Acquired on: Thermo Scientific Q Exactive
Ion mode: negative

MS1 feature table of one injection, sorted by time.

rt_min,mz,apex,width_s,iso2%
8.21,236.004,1.5e5,29,-
8.22,309.042,2.2e5,30,-
8.23,321.051,1.3e5,26,-
8.23,73.029,6.9e5,46,-
8.24,138.019,4.0e5,52,-
8.25,255.118,4.1e5,11,-
8.25,143.107,2.8e5,44,-
8.25,243.134,1.3e5,10,-
8.27,249.097,5.5e5,10,-
8.29,252.108,1.1e5,12,-
8.29,632.300,2.3e5,11,-
8.30,111.020,3.9e5,16,-
8.30,155.009,5.5e5,13,-
8.31,273.066,3.7e5,33,-
8.31,156.018,1.6e5,38,-
8.32,254.015,4.9e5,39,-
8.32,124.984,2.6e5,34,-
8.33,187.860,1.3e5,16,-
8.33,201.802,1.9e5,23,-
8.33,88.997,1.9e5,4,-
8.37,130.051,4.4e5,12,-
8.37,88.998,1.9e5,3,-
8.38,89.051,2.9e5,1,-
8.38,276.066,1.5e5,11,-
8.38,252.044,1.1e5,32,-
8.39,250.047,1.7e5,36,-
8.40,103.006,2.0e5,2,-
8.42,269.133,1.5e5,9,-
8.42,127.001,1.1e5,31,-
8.43,263.113,1.5e5,9,-
8.43,88.997,4.2e5,4,-
8.44,103.006,3.2e5,4,-
8.45,89.051,4.0e5,6,-
8.47,176.002,3.3e5,12,-
8.47,162.042,2.9e5,24,-
8.48,103.073,3.2e5,6,-
8.48,187.041,3.1e5,12,-
8.49,171.027,1.2e5,15,-
8.51,201.057,3.3e5,11,-
8.51,185.043,1.7e5,11,-
8.51,105.044,1.6e5,12,-
8.53,88.997,4.2e5,4,-
8.55,83.025,4.7e5,45,-
8.55,103.007,3.1e5,3,-
8.56,235.072,1.4e5,8,-
8.59,88.998,2.5e5,1,-
8.59,164.005,2.5e5,3,-
8.59,189.125,1.2e5,6,-
8.59,99.008,4.2e5,12,-
8.61,164.003,2.9e5,3,-
8.61,174.016,2.6e5,11,-
8.62,88.998,1.9e5,2,-
8.62,195.060,1.8e5,11,-
8.65,188.958,1.3e5,10,-
8.65,119.947,3.6e5,38,-
8.65,214.021,1.9e5,7,-
8.65,114.038,1.3e5,12,-
8.66,88.040,2.1e5,5,-
8.67,290.160,1.1e5,10,-
8.67,158.028,1.2e5,14,-
8.68,267.073,3.3e5,34,-
8.69,144.103,2.6e5,19,-
8.70,164.137,4.7e5,4,-
8.70,148.048,1.5e5,7,-
8.71,221.066,2.0e5,3,-
8.71,201.088,1.3e5,8,-
8.72,218.204,5.5e5,6,-
8.72,130.051,3.7e5,10,-
8.72,186.103,3.2e5,92,-
8.73,218.002,5.4e5,1,-
8.73,219.077,2.8e5,27,-
8.74,322.076,6.6e5,15,-
8.74,144.103,2.4e5,9,-
8.74,88.040,6.1e5,5,-
8.75,164.004,5.5e5,8,-
8.75,119.035,2.3e5,4,-
8.75,202.989,1.1e5,11,-
8.75,142.020,2.8e5,74,-
8.76,129.019,5.6e5,3,-
8.76,203.173,1.3e5,6,-
8.78,321.080,1.7e5,14,-
8.78,88.040,8.6e5,2,-
8.78,276.061,6.3e5,9,-
8.79,303.080,7.9e5,10,-
8.79,445.199,6.3e5,8,-
8.79,364.123,1.8e5,13,-
8.79,459.195,1.7e5,5,-
8.79,116.050,3.3e5,10,-
8.79,283.103,2.1e5,11,-
8.79,278.058,2.0e5,9,-
8.79,444.202,1.8e5,7,-
8.80,164.137,5.5e5,3,-
8.80,446.203,1.2e5,7,-
8.80,410.130,1.1e5,8,-
8.81,303.029,5.0e5,11,-
8.81,83.025,3.4e5,5,-
8.81,300.106,2.1e5,9,-
8.81,219.209,1.1e5,6,-
8.81,244.099,1.6e5,13,-
8.82,88.040,8.3e5,5,-
8.82,257.080,3.6e5,10,-
8.82,244.082,1.2e5,10,-
8.82,221.110,1.1e5,10,-
8.83,71.013,1.1e5,13,-
8.84,116.050,3.6e5,3,-
8.84,400.054,1.1e5,15,-
8.84,164.137,6.6e5,2,-
8.84,72.009,1.1e5,4,-
8.85,138.019,3.5e5,2,-
8.86,181.073,1.9e5,8,-
8.87,584.204,1.5e5,11,-
8.88,92.034,4.6e5,16,-
8.88,585.208,3.3e5,11,-
8.88,281.248,1.4e5,4,-
8.88,146.045,1.2e5,8,-
8.89,105.989,5.5e5,2,-
8.89,587.215,2.2e5,9,-
8.89,164.002,6.3e5,2,-
8.89,130.038,1.4e5,2,-
8.90,164.139,8.9e5,4,-
8.90,203.175,1.4e5,10,-
8.90,138.019,3.7e5,4,-
8.91,583.201,3.9e5,10,-
8.91,586.212,1.4e5,11,-
8.92,202.989,1.4e5,7,-
8.92,105.989,5.7e5,6,-
8.92,199.037,4.2e5,8,-
8.92,218.204,2.9e5,5,-
8.94,103.040,5.1e5,4,-
8.94,117.019,3.1e5,37,-
8.94,194.045,2.6e5,9,-
8.95,116.050,4.5e5,18,-
8.95,368.161,1.4e5,18,-
8.96,92.928,3.2e5,20,-
8.96,246.074,6.5e5,33,-
8.96,259.129,1.5e5,6,-
8.96,236.004,1.3e5,38,-
8.97,130.134,6.9e5,3,-
8.97,101.024,5.2e5,6,-
8.97,129.019,3.4e5,2,-
8.97,239.059,1.6e5,22,-
8.97,142.066,1.2e5,24,-
8.97,262.057,1.2e5,7,-
8.98,119.947,4.2e5,17,-
8.98,72.009,1.3e5,5,-
8.98,118.066,1.3e5,25,-
8.99,129.019,3.2e5,22,-
9.00,105.989,5.4e5,3,-
9.00,119.050,1.8e5,26,-
9.01,119.947,4.2e5,3,-
9.01,148.048,3.6e5,16,-
9.01,166.078,3.4e5,26,-
9.01,158.061,4.8e5,25,-
9.01,218.002,2.8e5,7,-
9.01,202.991,1.5e5,9,-
9.02,166.075,3.3e5,26,-
9.02,285.085,1.4e5,29,-
9.02,139.014,1.1e5,6,-
9.02,72.009,1.1e5,2,-
9.02,224.027,1.1e5,22,-
9.03,260.059,3.8e5,26,-
9.03,200.048,2.4e5,24,-
9.03,165.068,4.0e5,25,-
9.03,88.040,2.5e5,2,-
9.03,329.150,2.0e5,21,-
9.03,261.041,1.9e5,17,-
9.04,351.132,1.5e5,15,-
9.04,123.902,1.4e5,32,-
9.05,94.925,2.5e5,30,-
9.05,306.083,1.6e5,23,-
9.05,252.108,1.4e5,8,-
9.05,105.989,5.0e5,2,-
9.05,165.006,1.2e5,18,-
9.06,249.097,4.2e5,8,7
9.06,255.118,4.0e5,8,-
9.06,130.051,2.5e5,2,-
9.06,203.175,1.2e5,11,-
9.06,94.980,5.4e5,18,-
9.06,222.030,2.8e5,22,-
9.07,295.166,1.6e5,17,-
9.07,72.009,1.2e5,2,-
9.07,157.086,1.1e5,12,-
9.07,121.944,1.7e5,27,-
9.08,379.171,2.6e5,6,-
9.08,276.061,1.1e5,8,-
9.08,165.008,1.1e5,11,-
9.08,98.024,3.6e5,2,-
9.08,88.040,3.2e5,7,-
9.08,271.047,2.7e5,10,-
9.08,225.054,1.1e5,6,-
9.09,218.207,3.0e5,6,-
9.09,144.045,2.0e5,40,-
9.10,72.009,1.1e5,18,-
9.11,152.995,2.6e5,8,-
9.11,260.023,1.9e5,10,-
9.12,93.046,6.5e5,8,-
9.12,105.989,5.3e5,8,-
9.12,115.040,3.7e5,7,-
9.13,101.024,4.2e5,23,-
9.13,92.034,2.8e5,15,-
